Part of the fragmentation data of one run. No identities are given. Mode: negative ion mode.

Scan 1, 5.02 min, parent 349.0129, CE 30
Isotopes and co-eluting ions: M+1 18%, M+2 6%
103.9191 6
127.9425 4
129.9591 2
171.9335 6
213.0113 14
257.0029 2
259.0194 100
260.0227 8
275.0142 9
303.0090 21
321.0187 3

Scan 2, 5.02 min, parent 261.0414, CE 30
101.0036 3
129.0198 23
130.0166 100
131.0121 62
181.0501 4
203.0803 32
213.7796 2
216.0387 3
217.0354 19
218.0307 25
219.0270 3
225.0645 2
243.0308 10
244.0286 10
261.0397 16

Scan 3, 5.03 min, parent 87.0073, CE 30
64.4495 25
69.2434 23
87.0075 100

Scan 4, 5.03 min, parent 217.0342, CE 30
61.0553 2
86.0085 6
87.0052 4
88.0389 5
100.0182 2
101.0036 3
111.0075 3
112.9838 7
113.8741 2
118.0982 2
125.9630 2
129.0560 2
130.0153 4
146.0812 3
155.0593 2
172.0276 2
188.0200 2
191.9415 2
200.0195 3
217.0330 100

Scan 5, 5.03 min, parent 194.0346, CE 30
52.9953 7
61.0087 32
70.0939 7
75.0075 8
88.0075 24
89.0034 80
116.0023 8
116.9982 32
118.0301 9
130.9910 100
134.0261 10
140.9598 7
146.0243 15
164.0371 12
190.9991 32

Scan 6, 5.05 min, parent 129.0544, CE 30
56.2589 38
57.7821 34
60.2223 33
66.1245 40
69.0324 41
71.4955 100
110.1188 41

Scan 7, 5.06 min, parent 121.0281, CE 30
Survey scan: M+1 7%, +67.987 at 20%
52.9719 2
62.4611 2
71.3164 5
106.7677 2
121.0282 100

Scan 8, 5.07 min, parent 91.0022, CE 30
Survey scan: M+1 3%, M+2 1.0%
72.4833 98
88.8110 100

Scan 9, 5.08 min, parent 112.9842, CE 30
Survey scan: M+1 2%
68.9943 100
112.9847 5

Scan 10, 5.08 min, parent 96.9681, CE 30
78.9575 100
79.9556 5

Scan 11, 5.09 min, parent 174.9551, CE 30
75.0075 3
100.0077 12
101.0036 23
118.9647 6
131.0138 5
145.0285 4
146.0258 7
146.9594 100

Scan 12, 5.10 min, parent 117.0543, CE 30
64.0694 17
71.0485 100
73.0278 43
99.9244 25
115.0437 21
117.0546 82

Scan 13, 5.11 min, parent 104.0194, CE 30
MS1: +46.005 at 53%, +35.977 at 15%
69.9039 92
72.9113 100

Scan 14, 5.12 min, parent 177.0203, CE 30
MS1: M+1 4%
78.9574 24
92.9942 7
100.0069 12
101.0037 100
113.0007 7
131.0140 7
141.8675 13
146.0259 13
158.9248 9
159.8773 2
174.0070 2
175.0045 20

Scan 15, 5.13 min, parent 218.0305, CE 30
68.9943 6
83.0488 2
87.0052 6
88.0389 2
101.0036 4
112.9840 17
113.8810 2
127.8684 2
130.0153 2
131.0124 3
155.0117 3
159.8582 3
173.0228 3
218.0311 100

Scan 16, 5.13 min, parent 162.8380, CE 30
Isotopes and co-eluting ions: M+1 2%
79.8852 2
86.0282 2
87.0052 3
101.0036 3
103.0196 4
118.9905 23
133.0295 3
134.0247 3
142.9911 5
151.9602 2
162.8381 100

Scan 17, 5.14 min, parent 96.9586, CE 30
78.9574 92
79.9558 4
96.9584 100

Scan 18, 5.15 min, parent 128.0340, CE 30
52.6269 26
59.5271 21
60.8216 25
68.7114 22
71.2336 42
78.4165 26
103.0941 21
128.0345 100

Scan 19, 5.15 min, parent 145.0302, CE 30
67.1007 7
70.9176 13
72.9314 6
87.0245 20
101.0036 16
145.0300 100

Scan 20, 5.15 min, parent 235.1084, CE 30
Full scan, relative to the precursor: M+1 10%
58.9931 6
87.0546 100
87.9238 5
88.0585 3
91.0539 2
101.0036 2
102.0037 6
102.9999 35
103.9191 9
131.0124 2
146.9374 4
147.0439 34
159.0085 3
164.0711 12
190.0190 2
191.0141 6
191.1194 6
217.9976 3
235.1084 86

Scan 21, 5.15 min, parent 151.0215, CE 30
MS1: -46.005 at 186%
71.8934 11
89.8957 6
104.0196 19
105.0159 100
130.9924 18

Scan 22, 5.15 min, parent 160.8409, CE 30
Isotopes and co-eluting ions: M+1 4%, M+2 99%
54.0040 2
57.0333 3
57.9968 2
59.0121 2
73.0278 4
87.0075 2
87.8824 2
98.0672 2
99.0435 5
100.0078 6
101.0037 33
116.9274 3
132.9800 6
160.8404 100

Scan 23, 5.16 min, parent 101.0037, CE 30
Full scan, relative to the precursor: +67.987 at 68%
72.0399 15
78.9934 7
101.0038 100

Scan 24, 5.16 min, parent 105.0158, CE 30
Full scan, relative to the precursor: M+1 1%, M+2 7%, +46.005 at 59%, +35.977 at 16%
71.5454 74
72.9917 69
75.4183 35
97.6732 43
105.0179 100

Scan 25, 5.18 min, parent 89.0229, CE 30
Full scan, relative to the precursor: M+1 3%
59.0508 2
60.9916 3
71.0123 4
76.0358 2
89.0233 100

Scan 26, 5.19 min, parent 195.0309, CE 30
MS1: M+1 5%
61.0089 9
88.0075 4
89.0034 20
116.9983 8
130.9910 30
158.8450 3
160.8405 100
164.8351 2
190.9989 9
193.0155 9
195.0290 7

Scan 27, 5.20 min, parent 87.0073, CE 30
53.5894 25
70.5660 25
71.2382 42
73.8407 24
74.2644 20
77.7211 22
77.9732 22
82.5827 21
85.0654 22
87.0075 100

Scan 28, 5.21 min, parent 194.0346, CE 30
60.0123 7
61.0088 41
88.0075 31
89.0035 97
92.9276 7
103.0008 8
104.9526 8
116.0023 16
116.1530 7
116.9982 32
119.0141 13
130.9910 100
146.0243 17
158.8469 23
162.8381 33
190.9991 29
192.0197 13

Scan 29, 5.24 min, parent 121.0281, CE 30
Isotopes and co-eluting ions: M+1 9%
52.9309 3
66.8812 3
69.9028 3
115.8472 3
121.0282 100

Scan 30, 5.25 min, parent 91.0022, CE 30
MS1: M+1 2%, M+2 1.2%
54.1905 52
60.8589 45
64.6867 55
68.4217 48
71.3152 100
85.2375 52

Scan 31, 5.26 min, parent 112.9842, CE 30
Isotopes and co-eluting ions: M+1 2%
68.9944 100
112.9841 6

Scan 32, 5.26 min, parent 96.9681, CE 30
78.9574 100
79.9555 4

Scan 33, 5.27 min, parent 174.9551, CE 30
100.0078 10
101.0036 19
118.9649 8
131.0138 4
145.0298 5
146.0257 6
146.9593 100
160.9759 4

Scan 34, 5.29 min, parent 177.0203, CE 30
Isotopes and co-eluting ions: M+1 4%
70.9919 3
78.9574 25
92.9939 9
100.0079 12
101.0036 100
113.0008 7
131.0138 9
141.8674 14
146.0258 10
158.9252 11
175.0039 17

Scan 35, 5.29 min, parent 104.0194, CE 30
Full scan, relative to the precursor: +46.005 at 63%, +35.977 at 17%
72.9917 100
84.7233 84

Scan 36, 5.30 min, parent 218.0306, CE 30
68.9943 4
71.0793 4
72.9917 2
83.0488 2
86.0085 3
87.0044 3
88.0389 2
101.0036 3
112.9840 14
127.8684 3
155.0117 2
159.8582 3
161.8571 2
172.0276 2
173.0249 3
175.0018 2
201.0160 2
218.0311 100

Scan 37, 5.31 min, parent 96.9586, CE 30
78.9574 95
79.9557 3
96.9584 100

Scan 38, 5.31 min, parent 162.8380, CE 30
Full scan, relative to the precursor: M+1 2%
52.9313 2
58.9485 2
85.0505 3
87.0052 4
92.9939 3
101.0036 5
103.0196 5
118.9914 28
120.0441 3
133.0310 4
142.9911 6
162.8381 100

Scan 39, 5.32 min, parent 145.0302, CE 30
87.0245 20
101.0036 24
110.8967 10
145.0302 100

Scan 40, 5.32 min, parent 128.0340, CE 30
71.4153 58
82.1029 27
88.5947 29
106.7844 29
120.0054 33
128.0345 100

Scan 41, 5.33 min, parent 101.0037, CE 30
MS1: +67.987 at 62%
54.1353 7
57.0329 11
57.8029 9
67.1189 7
72.0979 13
84.8537 8
89.3982 8
101.0037 100

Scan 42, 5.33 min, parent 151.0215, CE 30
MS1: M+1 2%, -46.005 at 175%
69.9960 6
81.9078 7
104.0186 8
105.0159 100
120.9613 7
122.9514 9
127.1011 6
130.9924 16

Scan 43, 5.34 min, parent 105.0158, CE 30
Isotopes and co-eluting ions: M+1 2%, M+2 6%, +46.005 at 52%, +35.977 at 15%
50.6931 38
55.0923 35
56.0924 34
65.6745 34
71.2040 93
105.0179 100

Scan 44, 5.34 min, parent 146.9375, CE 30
87.0075 39
102.9473 100
134.0983 37

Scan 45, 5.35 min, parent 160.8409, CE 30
57.0333 2
72.9917 3
86.0282 2
87.0067 2
99.0435 5
100.0069 6
101.0037 26
116.9274 2
131.9835 2
132.9800 4
160.8404 100

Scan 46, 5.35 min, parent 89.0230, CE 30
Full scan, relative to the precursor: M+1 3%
59.0121 4
60.9916 4
71.0123 4
86.9921 2
89.0233 100

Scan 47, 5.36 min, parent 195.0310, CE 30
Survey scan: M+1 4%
61.0088 12
88.0075 3
89.0034 27
92.9276 3
96.9684 2
116.9985 11
121.1166 2
130.9910 33
148.9824 3
160.8404 100
174.9974 2
190.9987 10
192.0172 3
193.0157 10
195.0302 8

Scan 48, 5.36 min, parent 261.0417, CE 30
101.0036 4
109.0157 3
113.0339 3
126.0417 14
129.0198 28
130.0153 100
131.0124 69
148.0759 2
175.0875 4
199.0864 2
200.0705 4
216.0387 3
217.0333 16
218.0314 27
219.0270 4
242.0350 2
243.0305 11
244.0287 9
261.0425 11

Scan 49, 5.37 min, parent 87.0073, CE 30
52.0583 21
52.6019 21
67.4577 21
72.6410 28
82.7181 21
87.0075 100

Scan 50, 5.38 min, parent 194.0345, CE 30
61.0088 44
72.9119 11
88.0075 28
89.0033 87
116.0023 16
116.9982 31
119.0141 14
130.9910 100
146.0260 18
154.9916 8
158.8450 26
162.8381 35
164.0351 11
190.0016 13
190.9994 41
194.0343 10

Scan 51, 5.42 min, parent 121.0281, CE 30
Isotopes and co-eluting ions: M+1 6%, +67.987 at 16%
72.4845 5
87.0352 3
121.0282 100

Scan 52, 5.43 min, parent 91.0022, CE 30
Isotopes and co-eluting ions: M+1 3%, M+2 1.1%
53.3025 63
71.3124 100

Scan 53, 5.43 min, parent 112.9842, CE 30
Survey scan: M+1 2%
68.9944 100
112.9839 6

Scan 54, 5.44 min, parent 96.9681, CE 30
78.9574 100
79.9557 5

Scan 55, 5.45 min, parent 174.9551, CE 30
100.0068 9
101.0036 18
118.9649 8
131.0138 3
145.0285 2
146.0257 6
146.9594 100
160.9759 3

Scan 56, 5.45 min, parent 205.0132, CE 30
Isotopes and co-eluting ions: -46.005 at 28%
75.0075 2
101.0036 3
120.9890 2
125.8719 6
130.0165 11
131.0122 21
157.8621 10
158.0107 34
159.0083 100
160.8423 2
161.0224 4
161.8493 5
164.9958 2
175.0194 3
176.9704 3
205.0133 2

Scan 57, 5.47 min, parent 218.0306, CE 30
57.0051 1
68.9943 4
83.0488 2
86.0093 2
87.0052 5
88.0389 3
101.0036 2
112.9839 13
131.0138 2
135.0058 2
145.0484 3
146.9610 1
159.8601 2
172.0276 2
173.0249 4
180.2050 1
189.0217 2
218.0311 100

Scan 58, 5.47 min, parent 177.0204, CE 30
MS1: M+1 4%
72.0683 2
78.9575 25
92.9939 8
98.0598 4
100.0069 13
101.0037 100
113.0009 8
131.0140 8
133.0295 2
141.8674 10
146.0258 12
158.9246 13
160.8423 3
175.0043 21

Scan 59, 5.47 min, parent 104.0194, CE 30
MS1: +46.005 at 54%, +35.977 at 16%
65.1032 78
67.5798 100
69.1522 90
74.6703 99
81.6623 83
83.7786 84

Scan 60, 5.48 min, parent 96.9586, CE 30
78.9575 88
79.9557 4
96.9584 100

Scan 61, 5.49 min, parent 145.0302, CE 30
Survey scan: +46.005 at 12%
87.0245 20
101.0036 19
109.1108 8
145.0300 100

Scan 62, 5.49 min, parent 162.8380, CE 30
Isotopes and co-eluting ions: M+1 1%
58.9927 3
72.9101 3
87.0052 3
92.9939 2
101.0036 4
103.0196 4
109.1400 2
117.9985 2
118.9915 22
120.0441 4
133.0310 2
142.9911 4
162.8381 100

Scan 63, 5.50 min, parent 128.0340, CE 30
53.7053 23
65.0719 24
71.5139 43
84.7396 24
96.2962 23
128.0345 100

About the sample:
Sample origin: Homo sapiens
Mass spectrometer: Agilent 6545 QTOF
Run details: material: breast cancer cells; extract: 80% methanol; genotype: control (empty vector); strain: MDA-MB-231; chromatography: Reversed phase; Agilent InfityLab Poroshell 120 SB-C18 (100 x 2.1mm, 2.7um)
Study: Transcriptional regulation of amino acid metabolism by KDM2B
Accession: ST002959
